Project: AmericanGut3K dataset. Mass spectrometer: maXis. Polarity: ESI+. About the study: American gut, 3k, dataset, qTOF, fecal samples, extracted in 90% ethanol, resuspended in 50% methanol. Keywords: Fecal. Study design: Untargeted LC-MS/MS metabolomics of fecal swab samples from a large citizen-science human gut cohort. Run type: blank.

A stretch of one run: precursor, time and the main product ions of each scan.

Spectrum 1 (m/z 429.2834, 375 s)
```
[95.0863,125]
[156.9491,142]
[164.9241,55]
[207.1166,69]
[264.9569,69]
[275.0211,76]
[311.2843,86]
[368.1169,83]
[382.3318,69]
[427.2953,128]
[429.2809,1000]
```

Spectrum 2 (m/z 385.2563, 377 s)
```
[121.0245,85]
[181.2030,45]
[234.9493,54]
[270.8739,60]
[271.1012,85]
[290.0909,105]
[299.0671,57]
[313.1817,82]
[353.2658,57]
[362.0021,57]
[366.2364,48]
[369.1711,65]
[382.9872,57]
[383.0754,82]
[383.2597,128]
[385.2564,1000]
```

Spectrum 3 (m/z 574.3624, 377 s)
```
[82.9491,349]
[147.0793,302]
[165.0686,226]
[221.1339,217]
[242.2796,198]
[286.2151,359]
[313.2337,208]
[351.0611,160]
[397.0064,236]
[398.1883,198]
[469.3095,226]
[483.2039,151]
[527.3443,359]
[527.9075,283]
[528.3525,179]
[529.3422,160]
[533.8983,302]
[541.1038,226]
[549.9031,283]
[551.0639,189]
[551.2883,198]
[571.9372,198]
[574.3643,1000]
```

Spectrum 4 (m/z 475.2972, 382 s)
```
[148.1174,62]
[164.9208,65]
[204.9847,52]
[246.1714,117]
[251.0440,313]
[252.0508,52]
[278.8836,47]
[288.9081,75]
[307.1104,182]
[325.1029,60]
[337.1921,60]
[361.1872,65]
[363.0663,65]
[363.1730,562]
[364.1786,211]
[372.2039,42]
[387.1456,55]
[419.2394,1000]
[420.2383,139]
[423.3550,40]
[438.9553,47]
[441.1998,80]
[473.2634,87]
[473.3128,303]
[475.3001,570]
```

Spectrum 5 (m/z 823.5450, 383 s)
```
[199.0278,61]
[211.0985,48]
[222.8850,61]
[262.1042,53]
[295.9948,56]
[312.8927,45]
[340.8366,48]
[363.1769,56]
[433.9209,58]
[443.7906,74]
[519.2599,45]
[577.0121,45]
[712.0175,58]
[731.9089,61]
[743.3588,50]
[776.2142,88]
[777.5679,88]
[778.5399,56]
[782.0932,93]
[812.9955,61]
[818.9012,56]
[820.2776,61]
[823.5417,1000]
```

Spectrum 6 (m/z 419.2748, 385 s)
```
[206.9872,75]
[265.1646,54]
[307.8421,51]
[316.7989,51]
[331.0021,58]
[347.0204,46]
[398.8313,78]
[417.1821,44]
[417.2579,46]
[419.2758,1000]
```

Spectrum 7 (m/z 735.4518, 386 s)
```
[79.0513,37]
[87.0459,39]
[117.0959,63]
[226.9430,39]
[257.0105,29]
[279.2009,48]
[353.1754,39]
[437.1956,68]
[489.0131,37]
[527.3547,31]
[585.1526,34]
[634.4548,36]
[643.4742,36]
[647.9405,39]
[689.4372,59]
[690.4369,42]
[691.4143,36]
[692.3654,61]
[703.5184,31]
[731.5286,42]
[732.5148,97]
[735.4527,1000]
```

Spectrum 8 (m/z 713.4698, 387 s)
```
[87.0438,1000]
[102.1012,85]
[145.0815,50]
[158.1181,50]
[162.9932,93]
[203.1251,216]
[290.0390,50]
[292.1523,64]
[312.0066,82]
[377.2534,55]
[412.9501,50]
[478.3216,58]
[653.1229,58]
[704.9507,99]
[709.4568,76]
[711.2769,52]
```

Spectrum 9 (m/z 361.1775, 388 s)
```
[80.9476,62]
[133.0338,67]
[238.1565,60]
[251.2325,67]
[263.0179,50]
[319.2148,57]
[327.2700,82]
[359.2097,127]
[361.1791,1000]
```

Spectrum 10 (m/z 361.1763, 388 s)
```
[85.0997,36]
[209.1269,53]
[267.9677,45]
[342.2668,45]
[342.8198,43]
[361.1792,1000]
```

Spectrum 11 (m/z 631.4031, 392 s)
```
[115.9581,73]
[136.0746,50]
[239.1328,93]
[240.2753,58]
[528.3721,67]
[585.4146,131]
[593.5607,52]
[628.0258,61]
[631.4022,1000]
```

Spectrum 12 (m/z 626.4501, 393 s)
```
[100.0816,35]
[131.0646,29]
[158.1331,38]
[170.9638,72]
[183.9556,58]
[221.1388,32]
[229.9119,31]
[243.9420,55]
[245.9191,34]
[245.9382,31]
[252.9206,29]
[269.9310,40]
[333.9463,44]
[335.9496,33]
[347.9667,29]
[353.9453,31]
[374.9719,51]
[391.9771,31]
[394.9661,32]
[413.9767,33]
[415.9785,64]
[457.8920,31]
[475.9890,34]
[476.9944,29]
[478.9980,55]
[491.7285,31]
[497.9987,32]
[498.3194,54]
[539.9771,34]
[541.0134,57]
[585.3878,47]
[606.9857,31]
[622.0420,41]
[623.0325,1000]
[624.0314,336]
[626.4498,134]
```

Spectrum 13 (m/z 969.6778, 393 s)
```
[134.9454,56]
[145.0954,64]
[176.1443,120]
[187.1085,59]
[191.0852,70]
[271.9007,53]
[370.1433,56]
[492.0231,72]
[525.4050,48]
[621.4026,56]
[638.0166,48]
[639.1907,56]
[672.9078,53]
[737.4758,43]
[953.4280,53]
[955.8489,78]
[957.5951,59]
[964.5669,45]
[969.6696,1000]
```

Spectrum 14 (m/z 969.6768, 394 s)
```
[203.1767,92]
[213.1124,70]
[253.8614,51]
[264.1304,86]
[290.1291,59]
[367.2590,65]
[453.1940,70]
[473.3865,43]
[475.8740,51]
[565.3038,70]
[574.9977,78]
[620.1264,68]
[657.0602,51]
[876.3682,49]
[891.0004,59]
[918.3983,43]
[965.5690,46]
[966.5847,57]
[969.6749,1000]
```

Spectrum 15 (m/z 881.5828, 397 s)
```
[131.9778,43]
[133.0991,58]
[271.1460,55]
[280.0429,53]
[313.2834,53]
[315.2153,53]
[325.2856,58]
[382.2161,40]
[397.3462,55]
[524.9833,60]
[631.0329,63]
[638.6392,63]
[699.4017,40]
[735.4876,48]
[818.0344,111]
[835.5828,43]
[837.0417,58]
[851.0386,43]
[856.8137,53]
[879.4662,53]
[881.5813,1000]
```

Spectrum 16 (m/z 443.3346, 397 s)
```
[304.2903,61]
[408.9094,47]
[441.3119,168]
[443.3375,1000]
```

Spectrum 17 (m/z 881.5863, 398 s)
```
[98.9837,79]
[117.0885,99]
[173.1537,86]
[256.8184,73]
[388.2511,60]
[566.2099,63]
[592.3254,83]
[692.4324,53]
[812.9373,113]
[824.9875,53]
[835.0054,86]
[837.6349,149]
[844.2996,99]
[855.0032,63]
[857.1865,53]
[858.7701,70]
[863.4232,79]
[878.5743,86]
[878.6258,56]
[881.5816,1000]
```

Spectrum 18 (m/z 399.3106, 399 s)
```
[87.9428,46]
[92.9473,36]
[135.0882,46]
[155.0167,39]
[255.0869,43]
[291.1492,34]
[310.1051,72]
[339.0122,31]
[340.9501,48]
[363.3102,51]
[366.9926,72]
[397.2749,70]
[399.3096,1000]
```

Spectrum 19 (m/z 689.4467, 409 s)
```
[90.9751,71]
[171.9739,82]
[217.1072,88]
[238.1557,68]
[255.1173,85]
[264.9737,61]
[279.1625,82]
[279.2442,54]
[295.1967,68]
[315.2253,116]
[372.7379,68]
[411.2587,95]
[482.4476,75]
[551.0647,105]
[628.9529,78]
[643.2097,71]
[643.4288,143]
[651.0054,54]
[686.5429,61]
[687.4839,133]
[689.4437,1000]
```

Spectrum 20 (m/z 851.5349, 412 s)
```
[87.0434,66]
[88.0503,59]
[115.9632,66]
[147.1149,56]
[176.1131,79]
[184.0785,69]
[184.1212,51]
[199.1547,69]
[410.2632,66]
[410.9715,48]
[589.3432,43]
[678.6117,59]
[678.8889,43]
[690.3676,74]
[698.1280,89]
[759.5090,48]
[761.1600,51]
[761.4738,54]
[793.4573,69]
[805.5396,97]
[806.3593,71]
[806.5214,56]
[809.0146,51]
[813.4877,61]
[820.5644,54]
[846.5723,56]
[846.6224,71]
[847.5848,51]
[848.6109,48]
[851.5364,1000]
```

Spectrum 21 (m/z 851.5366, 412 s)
```
[88.0472,55]
[146.0849,53]
[282.9268,49]
[290.7953,66]
[309.1336,47]
[310.2398,53]
[323.1292,57]
[353.2831,45]
[355.9926,55]
[477.8488,55]
[480.5763,36]
[485.0870,59]
[597.3449,42]
[611.8246,36]
[669.7964,38]
[701.4771,51]
[717.6084,45]
[747.4834,62]
[757.3185,45]
[763.4691,45]
[782.1387,36]
[786.9722,45]
[793.3895,38]
[805.1761,53]
[805.5178,104]
[805.9748,70]
[807.5247,47]
[807.9904,81]
[831.1742,51]
[846.1775,85]
[847.5745,74]
[848.6028,64]
[849.5939,45]
[851.5307,1000]
```

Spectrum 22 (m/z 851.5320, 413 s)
```
[87.0422,97]
[146.0687,43]
[201.0486,58]
[203.1414,66]
[218.0944,30]
[241.1054,48]
[257.0307,43]
[297.2045,43]
[299.2637,28]
[338.1010,40]
[387.2357,31]
[437.2169,35]
[479.2219,28]
[504.8657,51]
[531.3043,30]
[551.1907,66]
[630.9971,44]
[673.0354,38]
[685.4423,49]
[747.4751,61]
[760.5611,44]
[793.5054,33]
[795.3747,38]
[805.5310,69]
[806.5287,112]
[808.9899,30]
[812.0129,35]
[847.5692,53]
[849.4315,41]
[851.5330,1000]
```

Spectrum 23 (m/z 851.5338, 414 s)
```
[87.0435,33]
[149.1333,27]
[177.1621,18]
[203.1311,27]
[226.1148,19]
[242.9914,24]
[258.1164,32]
[291.2030,30]
[319.1548,19]
[326.1097,42]
[333.8785,24]
[334.8309,25]
[357.1917,44]
[365.9975,23]
[519.2699,30]
[612.9808,19]
[672.9406,32]
[699.8866,23]
[721.9493,22]
[732.7748,20]
[738.4182,23]
[747.4658,48]
[757.1514,17]
[759.5172,20]
[801.0506,29]
[805.4420,45]
[805.5197,89]
[806.5061,46]
[809.0233,23]
[813.0036,20]
[833.9070,43]
[847.5443,55]
[848.5137,26]
[848.5880,135]
[849.6791,53]
[851.5345,1000]
```

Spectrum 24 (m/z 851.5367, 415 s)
```
[87.0414,40]
[145.0805,42]
[174.0795,42]
[201.1276,28]
[203.1238,38]
[284.1597,63]
[302.0963,23]
[352.0151,31]
[361.1688,28]
[390.8304,22]
[395.2472,23]
[420.7206,26]
[450.3290,37]
[566.2159,28]
[579.2201,45]
[683.8406,22]
[720.4613,26]
[732.5090,20]
[747.4714,31]
[748.4925,24]
[749.5040,20]
[754.0488,27]
[758.4426,27]
[805.5211,114]
[835.6012,36]
[847.1450,29]
[847.5732,124]
[848.5795,52]
[849.9031,27]
[851.5340,1000]
```

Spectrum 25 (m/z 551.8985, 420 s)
```
[81.0312,400]
[102.9015,350]
[117.0970,750]
[175.1308,283]
[199.1056,500]
[225.1472,533]
[233.1709,417]
[242.1867,350]
[281.2900,650]
[308.9628,700]
[311.1110,283]
[313.1920,300]
[314.3221,283]
[353.1133,650]
[380.7912,267]
[389.2435,333]
[407.2493,417]
[413.2729,333]
[511.1650,533]
[551.8969,1000]
```

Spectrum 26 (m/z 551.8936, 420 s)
```
[87.0457,393]
[117.0912,500]
[157.1257,1000]
[175.1322,464]
[248.1178,303]
[291.2212,411]
[313.0583,303]
[465.3268,607]
[533.3093,447]
[548.8537,375]
```

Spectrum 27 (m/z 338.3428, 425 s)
```
[87.0430,69]
[95.0878,82]
[121.1008,136]
[125.1333,51]
[135.1136,51]
[135.1286,44]
[137.1334,69]
[139.1465,77]
[142.1234,98]
[177.1632,41]
[191.1877,77]
[281.1084,67]
[296.0170,46]
[312.8432,46]
[316.1382,64]
[317.8438,49]
[320.2374,54]
[322.3248,123]
[338.3444,1000]
```

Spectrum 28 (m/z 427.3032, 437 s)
```
[164.9772,28]
[243.2024,43]
[265.2499,32]
[281.9485,23]
[336.2942,35]
[368.4113,32]
[408.2976,25]
[409.2526,23]
[424.4792,86]
[425.3507,31]
[427.3043,1000]
```

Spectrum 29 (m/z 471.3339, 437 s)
```
[216.1061,70]
[289.1283,39]
[309.2261,44]
[355.1511,29]
[356.2531,37]
[381.2493,31]
[386.4040,48]
[416.3156,41]
[423.3332,39]
[465.9927,27]
[468.9224,36]
[469.3328,32]
[469.4142,29]
[471.3301,1000]
```

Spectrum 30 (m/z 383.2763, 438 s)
```
[89.0582,100]
[144.9546,73]
[157.0246,77]
[159.1144,73]
[241.9565,100]
[263.2338,90]
[381.3330,323]
[383.2775,1000]
```

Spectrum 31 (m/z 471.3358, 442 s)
```
[107.9666,50]
[149.1316,46]
[164.9029,50]
[263.8345,37]
[356.6653,46]
[423.3286,39]
[468.5140,52]
[469.2841,30]
[469.3151,39]
[471.3308,1000]
```

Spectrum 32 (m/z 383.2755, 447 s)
```
[149.0986,65]
[245.1941,83]
[335.8530,51]
[338.3137,62]
[353.1459,44]
[366.1547,55]
[366.3933,58]
[383.2776,1000]
```

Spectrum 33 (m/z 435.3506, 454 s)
```
[80.9680,67]
[98.9846,1000]
[113.1293,53]
[116.9915,103]
[162.9044,34]
[177.1132,55]
[205.1175,81]
[267.0872,49]
[267.1702,136]
[281.1382,51]
[311.2869,59]
[315.1069,34]
[315.2789,36]
[320.2952,34]
[433.2900,53]
[433.6899,51]
```

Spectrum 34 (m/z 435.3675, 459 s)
```
[85.1027,44]
[98.9843,1000]
[116.9922,151]
[157.9972,41]
[179.0033,38]
[179.9971,26]
[192.9497,38]
[193.0419,37]
[213.0128,73]
[235.1339,32]
[267.1334,41]
[267.1733,43]
[308.1974,37]
[363.8016,32]
[375.2631,32]
[406.0511,38]
[421.3620,35]
[435.3654,40]
```

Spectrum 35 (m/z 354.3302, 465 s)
```
[75.0253,169]
[77.0041,94]
[85.0451,65]
[95.0182,121]
[107.0525,65]
[117.0730,179]
[127.1470,104]
[131.0919,62]
[146.0359,75]
[147.0882,72]
[154.1031,81]
[159.1205,68]
[167.1812,78]
[215.1885,65]
[260.2133,68]
[310.3128,65]
[311.7306,117]
[313.2966,225]
[314.8355,59]
[321.3088,68]
[331.3037,1000]
[332.3038,137]
[351.3272,81]
```

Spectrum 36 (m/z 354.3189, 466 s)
```
[77.0049,310]
[83.0791,75]
[84.0907,102]
[85.0473,60]
[95.0176,145]
[100.0732,75]
[100.1116,72]
[101.0439,81]
[117.0325,93]
[119.0867,78]
[140.0733,60]
[147.0829,75]
[151.1113,81]
[258.1636,72]
[268.9732,78]
[313.2922,449]
[314.3025,126]
[324.9196,87]
[330.8187,75]
[331.3055,1000]
[341.2693,48]
[349.3124,96]
[352.2063,81]
[354.3210,313]
```

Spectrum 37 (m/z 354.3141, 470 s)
```
[75.0281,71]
[77.0040,48]
[79.0201,202]
[85.0458,60]
[85.0977,54]
[89.0372,66]
[95.0162,46]
[99.0608,63]
[107.0522,57]
[118.0579,51]
[131.0582,117]
[131.0915,128]
[146.9155,48]
[147.0818,128]
[149.1002,60]
[157.1098,108]
[161.0981,74]
[165.0962,88]
[217.1992,71]
[227.0539,57]
[283.1806,71]
[295.2779,66]
[307.7931,54]
[313.2375,48]
[313.2883,236]
[313.3226,80]
[314.3008,74]
[331.2122,63]
[331.3021,1000]
[332.3067,194]
[336.9111,100]
[338.3367,100]
[349.3098,131]
[350.3121,103]
[352.0826,74]
[354.3156,433]
```

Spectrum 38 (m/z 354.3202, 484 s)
```
[75.0260,172]
[93.0383,69]
[96.0133,59]
[99.1125,56]
[103.0665,131]
[106.9382,88]
[131.0875,144]
[131.9741,69]
[135.0813,69]
[165.0905,100]
[168.8671,66]
[189.1618,81]
[206.2590,62]
[230.1927,56]
[279.2264,84]
[291.2406,50]
[295.0551,62]
[295.2857,56]
[308.8990,69]
[313.2939,188]
[327.7909,81]
[331.3027,1000]
[331.8224,78]
[332.3136,72]
[333.2932,88]
[335.2906,97]
[336.2995,62]
[338.3560,84]
[348.9982,62]
[349.2533,100]
[349.3067,116]
[354.3186,553]
```

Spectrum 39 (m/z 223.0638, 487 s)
```
[114.9477,151]
[138.9739,162]
[155.9751,102]
[156.9708,83]
[159.9447,147]
[165.9713,72]
[177.9601,68]
[182.9570,113]
[192.9954,76]
[195.9959,98]
[198.9807,166]
[200.8891,98]
[200.9732,358]
[201.9692,76]
[206.1985,83]
[207.0347,441]
[207.2090,72]
[209.0108,245]
[223.0608,1000]
```

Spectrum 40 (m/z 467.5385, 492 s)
```
[95.0849,85]
[98.9752,109]
[122.0603,109]
[183.2095,71]
[206.1364,92]
[209.0174,58]
[214.2517,78]
[223.0684,136]
[227.1990,82]
[231.2149,122]
[232.1790,61]
[242.2401,78]
[242.2904,82]
[283.1739,85]
[284.8174,112]
[337.8262,95]
[372.1518,61]
[384.7450,71]
[401.2011,71]
[421.3271,78]
[423.3965,58]
[444.8539,54]
[449.3511,119]
[452.3478,58]
[463.8132,54]
[464.5168,92]
[467.5358,1000]
```
